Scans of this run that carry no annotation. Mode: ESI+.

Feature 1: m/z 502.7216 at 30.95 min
276.9787;100 / 248.9076;47 / 384.0884;17 / 482.8974;7 / 485.0822;6 /
484.1066;5 / 291.0615;5 / 501.1659;3 / 385.0404;2

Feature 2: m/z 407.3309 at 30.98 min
360.0920;100 / 361.1583;26 / 388.8704;3 / 362.2258;3

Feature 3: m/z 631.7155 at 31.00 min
406.1909;100 / 248.9816;60 / 277.0663;15 / 378.2001;7 / 216.9879;4 /
612.8173;3

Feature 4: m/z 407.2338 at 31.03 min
360.1424;100 / 361.1924;25 / 362.1838;3 / 389.0064;3 / 405.2180;2

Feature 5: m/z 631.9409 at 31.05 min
406.1949;100 / 248.9678;60 / 276.9925;16 / 378.1212;8 / 216.9616;3 /
612.9587;2

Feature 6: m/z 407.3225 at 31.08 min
360.1216;100 / 361.2188;26 / 362.1528;3

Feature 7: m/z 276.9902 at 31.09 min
217.0485;100 / 259.0658;11 / 121.0721;4 / 214.9848;3 / 234.9003;2

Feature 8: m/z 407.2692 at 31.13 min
360.2045;100 / 361.1789;22 / 362.1591;3 / 388.8186;3

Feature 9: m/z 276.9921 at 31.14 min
217.0666;100 / 198.9758;31 / 259.0616;10 / 155.1321;4 / 216.1274;2

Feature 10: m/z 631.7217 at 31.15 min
406.1722;100 / 248.9333;58 / 277.0010;14 / 378.2379;6 / 216.9207;4 /
612.8207;2

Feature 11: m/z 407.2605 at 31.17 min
360.1278;100 / 361.2282;26 / 362.1761;3

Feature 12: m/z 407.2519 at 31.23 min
360.2387;100 / 361.1747;24 / 362.1164;3

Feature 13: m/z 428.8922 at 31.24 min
384.0472;100 / 411.8271;57 / 381.9471;44 / 235.0775;28 / 336.1140;21 /
410.9824;19 / 366.1945;18 / 383.0074;15 / 384.9838;15 / 338.2113;15 /
408.9159;7 / 409.9732;6 / 412.8908;5 / 337.1764;5

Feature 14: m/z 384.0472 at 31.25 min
338.0962;100 / 336.1784;23 / 339.1883;12

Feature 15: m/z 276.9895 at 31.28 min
217.0207;100 / 191.0834;13 / 231.1418;8 / 199.1037;7 / 234.9052;7 /
259.0842;6 / 136.9981;5 / 215.7881;3 / 214.8677;3

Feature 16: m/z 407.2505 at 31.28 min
360.2113;100 / 361.1988;23 / 362.1081;3

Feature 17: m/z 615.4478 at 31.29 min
606.6198;100 / 607.3245;88 / 480.8493;19 / 406.0630;9 / 596.8055;6 /
562.8509;5 / 377.8038;5 / 597.9257;5 / 341.1188;5 / 598.9694;4 /
608.3231;4 / 415.1200;4 / 230.9937;4 / 579.3060;3

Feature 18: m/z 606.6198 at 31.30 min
480.5533;100 / 481.2820;65 / 355.8183;47 / 562.8109;38 / 377.7454;37 /
472.0306;29 / 399.7518;27 / 221.0912;26 / 384.9620;20 / 308.8890;20 /
133.1322;18 / 341.0752;18 / 265.1014;15 / 422.2843;15

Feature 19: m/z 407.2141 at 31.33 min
360.1077;100 / 361.1571;28 / 362.1950;4 / 405.0074;2

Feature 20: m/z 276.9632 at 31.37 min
216.9870;100 / 259.1558;18 / 274.8955;10 / 199.0869;9 / 260.1728;5 /
235.1090;3 / 161.8992;3 / 149.1064;2

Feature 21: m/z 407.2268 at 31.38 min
360.2118;100 / 361.1833;24 / 362.2115;3

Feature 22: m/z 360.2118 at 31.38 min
343.0577;100 / 317.0742;57 / 318.9953;31 / 305.0898;24 / 333.1823;18 /
300.0112;13 / 282.8729;12 / 292.2308;9 / 315.0804;9

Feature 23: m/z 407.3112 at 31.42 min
360.1635;100 / 361.0961;28 / 362.1300;4 / 388.9392;2

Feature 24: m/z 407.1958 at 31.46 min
360.1290;100 / 361.1412;27 / 362.1825;4 / 388.9278;3

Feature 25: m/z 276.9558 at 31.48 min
216.9710;100 / 259.0551;20 / 234.9559;12 / 275.1782;12 / 215.0172;9 /
231.0862;8 / 123.0841;4 / 109.0060;4

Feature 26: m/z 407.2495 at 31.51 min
360.1556;100 / 361.0974;27 / 362.1891;4 / 388.9252;2

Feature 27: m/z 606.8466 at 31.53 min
480.7130;100 / 584.7405;21 / 472.1525;18 / 220.9754;17 / 341.1565;16 /
562.5854;13 / 133.0372;12 / 176.9872;12 / 385.1882;11 / 563.2388;8 /
591.2072;7 / 399.6618;7 / 264.9188;7 / 342.2175;7

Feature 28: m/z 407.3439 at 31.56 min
360.1463;100 / 361.1730;27 / 362.2160;4 / 388.9781;2

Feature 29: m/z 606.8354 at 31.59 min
480.7556;100 / 355.7081;28 / 472.3306;23 / 377.7874;21 / 221.0634;19 /
251.7747;14 / 481.6578;13 / 584.9048;13 / 399.4644;12 / 562.6985;12 /
385.0883;11 / 341.2639;11 / 177.1094;11 / 591.2774;9

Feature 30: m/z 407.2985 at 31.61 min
360.1876;100 / 361.2117;25 / 362.1891;4 / 405.3557;3

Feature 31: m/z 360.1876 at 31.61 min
343.0193;100 / 264.0750;36 / 344.9611;29 / 123.1503;24 / 288.0128;22 /
343.9179;16 / 337.0928;13 / 304.9496;11 / 318.8016;10 / 314.9835;6

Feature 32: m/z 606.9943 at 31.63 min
480.7141;100 / 355.7518;27 / 584.8369;21 / 377.8162;20 / 472.3769;18 /
562.6591;17 / 177.0876;14 / 385.0582;11 / 220.9885;10 / 481.7326;9 /
133.0907;8 / 341.1589;8 / 264.9587;8 / 591.1214;7

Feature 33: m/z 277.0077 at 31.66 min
216.9430;100 / 259.0417;15 / 235.0243;6 / 199.0491;6 / 215.0887;5

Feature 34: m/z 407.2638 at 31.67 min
360.1469;100 / 361.0637;26 / 362.2311;5 / 388.8965;3

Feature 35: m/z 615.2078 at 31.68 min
606.6766;100 / 607.3356;57 / 480.8344;15 / 406.1207;6 / 597.0065;4 /
341.0120;4 / 608.2404;4 / 598.8093;4 / 355.6881;3 / 231.0220;3 /
596.0699;3 / 613.1959;3 / 384.9699;3 / 562.7408;3

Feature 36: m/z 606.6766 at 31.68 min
480.7882;100 / 472.2230;25 / 220.9578;18 / 377.7473;16 / 584.7076;14 /
562.4947;11 / 385.0231;10 / 341.1980;8 / 333.7024;8 / 132.9873;8 /
177.0605;7 / 421.6893;7 / 481.7494;6 / 563.7028;6

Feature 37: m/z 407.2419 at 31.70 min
360.2184;100 / 361.1368;25 / 362.2196;3

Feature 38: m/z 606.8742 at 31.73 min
480.7112;100 / 221.0790;23 / 471.9817;19 / 377.7328;17 / 385.1880;16 /
333.7158;14 / 585.0035;13 / 133.1040;11 / 562.5168;10 / 177.0771;10 /
199.1569;10 / 341.1464;9 / 591.0770;8 / 352.9860;8

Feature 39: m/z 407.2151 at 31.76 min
360.1633;100 / 361.0979;25 / 362.2602;3

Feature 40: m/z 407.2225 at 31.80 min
360.1628;100 / 361.1162;28 / 362.1526;4 / 388.9151;2

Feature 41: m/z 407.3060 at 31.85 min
360.0891;100 / 361.1654;27 / 362.2092;4

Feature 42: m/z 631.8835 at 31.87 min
406.0942;100 / 248.9357;59 / 277.0233;15 / 378.1828;8 / 217.0392;4 /
613.8482;2

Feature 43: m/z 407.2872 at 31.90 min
360.0907;100 / 361.1602;28 / 362.2499;4

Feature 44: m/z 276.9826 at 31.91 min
217.0221;100 / 258.9157;13 / 198.8619;6 / 163.1850;4 / 235.8764;4 /
215.1064;3 / 260.1644;3

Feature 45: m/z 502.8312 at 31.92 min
277.0045;100 / 249.0643;48 / 384.0222;14 / 482.8648;7 / 291.0791;5 /
484.9938;5 / 483.9663;4 / 501.1499;4

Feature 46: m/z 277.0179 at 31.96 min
217.0029;100 / 198.9774;28 / 214.9586;16 / 259.1804;10

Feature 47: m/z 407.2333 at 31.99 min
360.2058;100 / 361.2031;22 / 362.1822;3 / 405.2201;2 / 388.9577;2

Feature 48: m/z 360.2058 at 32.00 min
342.9875;100 / 318.2172;54 / 317.3275;34 / 272.8549;33 / 343.6872;17 /
315.0547;11 / 302.8779;9 / 318.9587;6

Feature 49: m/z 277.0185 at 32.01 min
217.0387;100 / 235.2441;15 / 258.9402;7 / 199.1816;5 / 236.0404;4

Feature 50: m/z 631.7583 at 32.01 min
406.1081;100 / 249.0019;60 / 277.0540;17 / 378.2242;7 / 217.0228;4 /
612.7490;2 / 614.8181;2

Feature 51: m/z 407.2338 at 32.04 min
360.1441;100 / 361.2030;27 / 362.1686;3

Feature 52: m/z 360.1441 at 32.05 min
314.6593;100 / 304.9250;45 / 262.9671;24 / 277.1323;18 / 290.7689;15 /
343.0304;14 / 318.9102;14 / 210.0734;10 / 343.7508;9 / 319.9932;8

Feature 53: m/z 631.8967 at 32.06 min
406.1195;100 / 248.9159;59 / 276.9969;19 / 378.1732;9 / 216.9745;3 /
614.9321;3 / 613.5045;2

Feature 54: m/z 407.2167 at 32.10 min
360.0959;100 / 361.1606;26 / 362.2466;3 / 388.8918;2

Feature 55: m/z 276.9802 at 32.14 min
217.0220;100 / 259.0652;16 / 174.8976;6 / 215.1033;5 / 198.9380;5 /
275.1259;4

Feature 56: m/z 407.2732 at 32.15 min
360.1603;100 / 361.1974;25 / 362.1278;3 / 388.9198;3 / 405.1350;2

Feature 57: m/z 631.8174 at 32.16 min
406.1029;100 / 248.9337;60 / 277.0123;16 / 378.1659;7 / 216.9350;4 /
613.0067;3

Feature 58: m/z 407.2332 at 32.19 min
360.1098;100 / 361.1866;28 / 407.2303;5 / 362.1660;3

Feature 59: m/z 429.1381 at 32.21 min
384.0167;100 / 411.4005;54 / 382.0506;41 / 234.9857;33 / 412.0929;30 /
383.2089;23 / 336.1930;22 / 384.9914;22 / 366.0555;20 / 338.1882;15 /
412.8890;10 / 409.8889;5 / 427.0985;5 / 337.1047;5

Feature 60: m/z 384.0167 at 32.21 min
338.1480;100 / 336.1601;27 / 339.2887;18 / 337.2191;9

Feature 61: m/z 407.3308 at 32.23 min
360.1195;100 / 361.1980;29 / 362.2408;3

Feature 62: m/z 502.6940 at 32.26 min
276.9940;100 / 249.0645;47 / 383.9688;15 / 482.7915;7 / 291.0211;5 /
484.9524;5 / 483.9443;4 / 501.1160;3 / 385.1440;2

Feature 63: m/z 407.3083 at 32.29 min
360.1611;100 / 361.1712;28 / 362.1892;4

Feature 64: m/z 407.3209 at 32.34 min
360.2436;100 / 361.1998;24 / 362.2059;3

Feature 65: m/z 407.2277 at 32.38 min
360.1740;100 / 361.1416;23 / 362.2125;3

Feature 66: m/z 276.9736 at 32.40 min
216.9382;100 / 215.0846;11 / 199.0460;6 / 275.1751;4 / 154.8709;3 /
231.2120;3

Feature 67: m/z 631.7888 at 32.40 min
406.1330;100 / 248.9206;55 / 277.0305;15 / 378.0599;9 / 217.0653;4 /
612.9368;2

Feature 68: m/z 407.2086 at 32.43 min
360.1053;100 / 361.1060;28 / 362.1875;4

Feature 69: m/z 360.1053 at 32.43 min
342.6950;100 / 315.0176;46 / 304.1187;31 / 202.0801;24 / 292.7855;20 /
262.9702;20 / 316.1609;19 / 141.1030;7

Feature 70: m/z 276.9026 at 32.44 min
217.0168;100 / 276.9021;15 / 259.0678;11 / 215.1524;8 / 219.1404;4 /
149.0678;3 / 163.0325;3

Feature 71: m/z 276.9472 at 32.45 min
217.0271;100 / 276.9491;30 / 259.0362;11 / 199.1373;10 / 259.8738;2 /
231.0082;2

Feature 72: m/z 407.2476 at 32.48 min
360.1941;100 / 361.1734;25 / 362.1566;4 / 388.8525;2

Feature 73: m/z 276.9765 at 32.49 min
217.0382;100 / 214.9185;14 / 198.9630;5 / 259.0486;5 / 260.7056;3 /
258.3067;2 / 274.9321;2

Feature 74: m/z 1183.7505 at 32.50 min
1167.2151;100 / 620.9384;97 / 1168.3777;60 / 1165.4089;27 / 639.2189;19 /
641.0169;19 / 1166.1259;16 / 622.1442;15 / 406.3245;13 / 799.4576;12 /
1163.8607;12 / 1153.3687;11 / 798.4293;9 / 407.1693;9

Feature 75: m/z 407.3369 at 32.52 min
360.1367;100 / 361.1588;26 / 362.2491;3

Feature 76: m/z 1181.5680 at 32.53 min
1179.4785;100 / 406.1579;79 / 1162.5132;73 / 1147.2468;50 / 407.2871;38 /
935.1716;37 / 692.3274;35 / 967.8102;35 / 795.2873;32 / 671.2077;31 /
1163.3657;30 / 884.0245;29 / 797.1423;28 / 968.4504;27

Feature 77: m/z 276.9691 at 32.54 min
216.9597;100 / 214.9942;16 / 110.0938;6 / 259.0205;5 / 218.2128;3 /
162.9800;2

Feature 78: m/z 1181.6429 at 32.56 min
406.1827;100 / 1163.6145;60 / 797.4689;60 / 1162.3380;59 / 616.8919;50 /
1111.4729;49 / 918.5473;37 / 1145.8762;35 / 1068.5221;34 / 1143.4543;34 /
983.5484;34 / 618.9240;33 / 1128.9502;32 / 939.4300;30

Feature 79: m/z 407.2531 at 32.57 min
360.2148;100 / 361.1581;24 / 362.1674;3

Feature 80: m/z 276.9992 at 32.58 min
217.0058;100 / 259.1568;12 / 215.0881;7 / 231.1270;5 / 199.0449;5 /
80.9528;2

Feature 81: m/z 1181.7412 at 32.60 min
1163.2527;100 / 639.0993;82 / 1120.4805;73 / 406.2461;67 / 1149.3630;61 /
1145.3879;57 / 1161.5337;55 / 1123.6565;54 / 1163.9307;48 / 1171.0305;42 /
797.7051;41 / 617.1716;41 / 1179.3083;39 / 914.8198;35

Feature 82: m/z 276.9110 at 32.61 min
217.0249;100 / 198.9433;14 / 259.8838;10 / 259.0831;8 / 274.8834;5 /
215.0762;4

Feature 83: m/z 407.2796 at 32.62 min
360.1859;100 / 361.1970;24 / 362.1760;3 / 388.9606;2 / 405.1819;2

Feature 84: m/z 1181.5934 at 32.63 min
1164.1841;100 / 406.2805;97 / 617.2151;84 / 1178.9387;82 / 619.1826;76 /
1161.1495;66 / 638.9100;65 / 797.3741;58 / 360.2004;53 / 796.7276;47 /
599.4213;37 / 843.6747;33 / 620.2853;32 / 987.0524;30

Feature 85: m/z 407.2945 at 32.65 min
360.1065;100 / 361.1411;27 / 362.2663;4

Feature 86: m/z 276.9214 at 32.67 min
216.9440;100 / 199.0331;22 / 259.0906;19 / 275.1710;6 / 177.1721;3 /
175.1339;3

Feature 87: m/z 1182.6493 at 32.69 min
1167.1428;100 / 621.0411;48 / 639.0518;45 / 619.1087;21 / 406.2591;18 /
798.4681;13 / 797.3054;12 / 1165.2896;11 / 943.2488;11 / 1180.0697;10 /
353.0420;10 / 615.3281;8 / 1164.3430;8 / 1122.4722;8

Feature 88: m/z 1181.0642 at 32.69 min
1163.4312;100 / 967.4001;75 / 617.0921;64 / 1160.8058;58 / 406.3764;51 /
1178.7622;33 / 1143.0701;31 / 796.9772;29 / 968.5925;28 / 798.3477;26 /
1051.4009;24 / 814.5853;24 / 912.5505;24 / 1164.3262;21

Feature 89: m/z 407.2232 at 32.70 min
360.1907;100 / 361.2249;26 / 362.2379;3

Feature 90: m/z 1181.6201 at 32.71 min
1163.5709;100 / 639.2001;90 / 406.2798;83 / 617.1099;81 / 1179.7483;76 /
1144.7905;52 / 1162.9365;51 / 797.3667;48 / 1161.5891;41 / 827.4030;37 /
435.8879;35 / 1164.4518;34 / 1146.2836;33 / 1032.1487;29

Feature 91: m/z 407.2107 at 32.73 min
360.1474;100 / 361.1198;27 / 362.1746;3 / 388.9008;2

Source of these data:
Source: Natronocalculus amylovorans
Mass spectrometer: LTQ XL
Study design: Intact polar lipids of halo(alkali)philic archaea from hypersaline lakes were profiled, one run per strain. The design is a survey of lipid composition across species, with no experimental treatment.
Sample: material: archaeal biomass lipid extract; setting: hypersaline lake isolate
Title: Lipidome of archaea From Hypersaline Lakes2
Tags: amylolytic natronoarchaea, sulfur-respiring haloarchaea, hypersaline lakes, lipids, archaea
